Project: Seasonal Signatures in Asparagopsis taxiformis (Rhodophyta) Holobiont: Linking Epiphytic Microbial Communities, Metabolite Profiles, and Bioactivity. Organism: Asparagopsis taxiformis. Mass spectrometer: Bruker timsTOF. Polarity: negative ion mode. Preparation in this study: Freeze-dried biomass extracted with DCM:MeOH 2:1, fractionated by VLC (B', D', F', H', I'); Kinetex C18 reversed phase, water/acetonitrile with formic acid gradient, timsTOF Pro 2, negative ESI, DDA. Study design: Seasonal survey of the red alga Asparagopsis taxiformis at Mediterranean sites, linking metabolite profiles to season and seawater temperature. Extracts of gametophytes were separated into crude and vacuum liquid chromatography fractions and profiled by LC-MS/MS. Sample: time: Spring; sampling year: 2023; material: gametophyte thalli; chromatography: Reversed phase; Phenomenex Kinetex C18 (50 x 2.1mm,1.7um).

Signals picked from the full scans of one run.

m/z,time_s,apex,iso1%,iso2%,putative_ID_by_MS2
860.8403,505,5.4e3,-,-,
635.2814,506,3.6e3,-,-,
241.2175,508,1.1e5,15,-,
465.3138,509,1.6e4,33,-,
872.8517,511,1.8e4,27,-,
800.8973,511,1.7e4,27,-,
908.8282,511,1.2e4,29,35,
846.8450,511,4.1e3,-,-,
932.8720,511,3.9e3,-,-,
343.2678,511,3.3e3,-,-,
1000.7633,511,3.2e3,-,-,
279.2333,513,5.7e4,22,-,
353.3063,513,2.4e4,23,-,
718.9326,513,3.8e3,-,-,
752.9114,513,3.2e3,-,-,
342.2660,513,3.0e3,-,-,
754.9093,514,4.6e3,-,-,
716.9350,514,3.4e3,-,-,
433.3323,515,4.0e3,-,-,
271.2281,518,5.5e3,-,-,
802.8951,519,1.2e4,-,-,
301.2175,519,1.0e4,23,-,
810.9262,519,3.5e3,-,-,
764.9212,520,2.0e4,21,34,
892.8332,520,4.9e3,27,43,
824.9422,520,3.8e3,-,-,
439.3068,521,1.1e4,28,-,
484.3060,521,5.0e3,-,-,
429.2472,521,4.1e3,-,-,
525.3429,522,3.2e3,-,-,
395.2439,524,7.5e3,-,-,
497.0771,524,5.0e3,-,-,
551.0648,524,4.3e3,-,-,
499.0744,524,3.4e3,-,-,
495.0803,524,3.2e3,-,-,
267.2332,526,3.3e4,17,-,
352.3219,526,1.8e4,22,-,
412.3428,526,1.5e4,29,-,
306.1997,526,1.4e4,-,-,
351.2905,526,1.3e4,25,-,
334.3115,526,4.0e3,-,-,
398.3278,526,3.5e3,-,-,
356.2805,528,6.6e3,-,-,
341.2694,528,3.2e3,-,-,
534.3025,529,4.4e3,-,-,
372.9631,531,2.7e4,-,-,
370.9651,531,1.4e4,-,-,
374.9612,531,1.4e4,-,-,
350.3065,531,4.9e3,-,-,
428.3378,531,4.0e3,45,-,
467.2314,532,4.8e3,-,-,
337.2367,536,5.4e3,-,-,
561.4376,536,3.9e3,-,-,
255.2332,538,1.9e6,17,2,
585.5284,538,1.8e4,46,-,
728.9450,538,8.0e3,24,-,
323.2204,538,6.0e3,-,-,
345.0721,538,5.1e3,-,-,
295.2260,538,5.0e3,-,-,
313.1923,538,3.2e3,-,-,
672.2930,541,4.1e3,-,-,
242.7901,546,6.4e3,-,-,
303.2332,548,1.9e4,23,-,
281.2487,549,6.0e5,21,2,
655.4214,549,8.3e4,42,-,
596.9671,549,3.3e4,22,64,
594.9697,549,2.9e4,23,-,
691.3975,549,1.9e4,-,-,
650.9545,549,1.5e4,-,-,
648.9573,549,1.2e4,-,-,
652.9516,549,1.2e4,-,-,
284.2601,549,1.1e4,21,-,
592.9722,549,1.1e4,-,-,
600.9619,549,8.7e3,-,-,
693.3961,549,7.5e3,-,-,
611.5432,549,7.2e3,41,-,
654.9485,549,5.8e3,-,-,
844.8294,549,5.4e3,-,-,
842.8314,549,4.4e3,-,-,
656.9899,549,3.6e3,-,-,
778.9358,549,3.6e3,-,-,
690.2833,551,3.5e4,30,-,
124.9244,551,1.9e4,-,-,
126.9217,551,1.7e4,-,-,
295.2645,551,1.5e4,29,-,
880.8052,551,4.2e3,-,-,
677.2745,551,3.7e3,-,-,
434.2461,553,9.4e3,-,-,
432.2482,553,8.3e3,-,-,
470.2231,553,7.5e3,-,-,
492.2692,553,5.5e3,-,-,
494.2673,553,5.0e3,-,-,
480.2519,553,4.9e3,-,-,
240.7923,553,4.8e3,-,-,
126.9050,555,1.5e6,-,-,
499.3637,555,9.5e3,-,-,C28H51O7-
730.9599,555,8.7e3,25,-,
766.9350,555,7.3e3,24,38,
776.9646,555,3.5e3,-,-,
172.9105,557,5.1e4,-,-,
695.3115,557,3.6e4,41,-,
681.2969,557,1.4e4,-,-,
890.8181,557,1.1e4,26,39,
186.9262,557,7.1e3,-,-,
926.7936,557,6.0e3,29,57,
936.8224,557,3.4e3,-,-,
288.7786,559,4.2e4,-,-,
516.2882,559,1.5e4,-,-,
782.8869,559,1.5e4,26,61,
290.7757,559,1.4e4,-,-,
820.8605,559,8.4e3,-,-,
818.8634,559,8.3e3,-,-,
822.8569,559,3.9e3,-,-,
700.3241,561,1.1e5,30,6,
476.2755,561,6.6e3,32,-,
556.3007,561,3.8e3,41,-,
415.3067,561,3.7e3,-,-,
686.3083,563,1.5e5,30,6,
407.2654,563,1.2e5,29,-,
486.2182,563,1.2e4,-,-,
640.3029,563,1.0e4,35,-,
510.2626,563,1.0e4,28,-,
680.3177,563,1.0e4,33,-,
496.2466,563,9.9e3,-,-,
494.2487,563,9.8e3,-,-,
484.2196,563,9.2e3,-,-,
508.2643,563,8.2e3,-,-,
496.2817,563,6.0e3,29,-,
448.2423,563,5.2e3,-,-,
405.0370,563,3.6e3,-,-,
453.2709,564,2.5e4,-,-,
446.2414,564,5.6e3,-,-,
332.7281,564,4.4e3,-,-,
269.2488,566,9.9e4,20,-,
467.2866,566,3.4e4,32,13,
138.9401,566,1.3e4,-,-,
140.9380,566,1.3e4,-,-,
666.3021,566,4.7e3,43,-,
443.2421,568,4.3e4,30,44,
409.2649,568,1.3e4,-,-,
455.2726,568,4.3e3,-,-,
334.7260,568,3.8e3,-,-,
307.2645,568,3.6e3,-,-,
479.3742,570,1.3e5,31,6,
465.3584,570,2.4e4,-,-,
491.3737,570,9.8e3,-,-,
454.2732,570,8.0e3,-,-,
659.0041,570,3.1e3,-,-,
545.0999,574,4.2e4,-,-,
499.0930,574,4.2e4,-,-,
559.1139,574,2.9e4,23,67,
501.0900,574,2.7e4,-,-,
497.0959,574,2.6e4,-,-,
547.0964,574,2.4e4,-,-,
649.2975,574,1.8e4,31,-,
557.1171,574,1.7e4,-,-,
658.2775,574,1.5e4,33,-,
672.2928,574,1.3e4,-,-,
242.1763,574,1.3e4,-,-,
395.3894,574,8.8e3,37,-,
503.0875,574,8.6e3,-,-,
157.1235,574,8.0e3,-,-,
297.2803,574,3.1e3,-,-,
765.4819,576,1.1e4,-,-,
323.2594,576,7.5e3,23,-,
854.8402,579,6.4e3,-,-,
411.2905,579,3.2e3,-,-,
295.2644,581,1.5e5,21,3,
381.2288,581,4.0e4,32,-,
427.2338,581,1.5e4,-,-,C22H35O8-
567.3899,581,1.0e4,41,-,
223.0284,583,7.1e3,-,-,
369.3009,585,1.8e4,25,-,
339.3269,585,8.6e3,24,-,
417.3399,585,4.1e3,-,-,
493.3893,587,5.3e3,-,-,
188.9054,587,4.9e3,-,-,
782.8863,587,4.1e3,-,-,
527.3951,589,1.1e4,-,-,
653.2479,590,1.2e4,35,-,
493.3536,590,6.4e3,-,-,
639.2316,590,5.0e3,-,-,
658.2771,592,3.1e4,31,-,
672.2930,592,2.1e4,34,-,
473.2809,592,4.4e3,-,-,
612.2720,592,3.8e3,-,-,
488.2570,592,3.7e3,-,-,
283.2644,594,1.3e6,18,2,
417.3222,594,5.8e4,23,-,
613.5599,594,2.9e4,38,14,
403.3071,594,1.4e4,-,-,
757.6557,594,5.7e3,43,-,
365.3424,594,4.9e3,-,-,
236.9163,594,3.1e3,-,-,
297.2801,596,6.7e3,-,-,
332.2968,598,6.2e3,-,-,
395.2441,598,4.1e3,-,-,
686.3083,600,2.5e5,31,6,
516.2882,600,2.3e4,28,-,
640.3028,600,1.8e4,29,-,
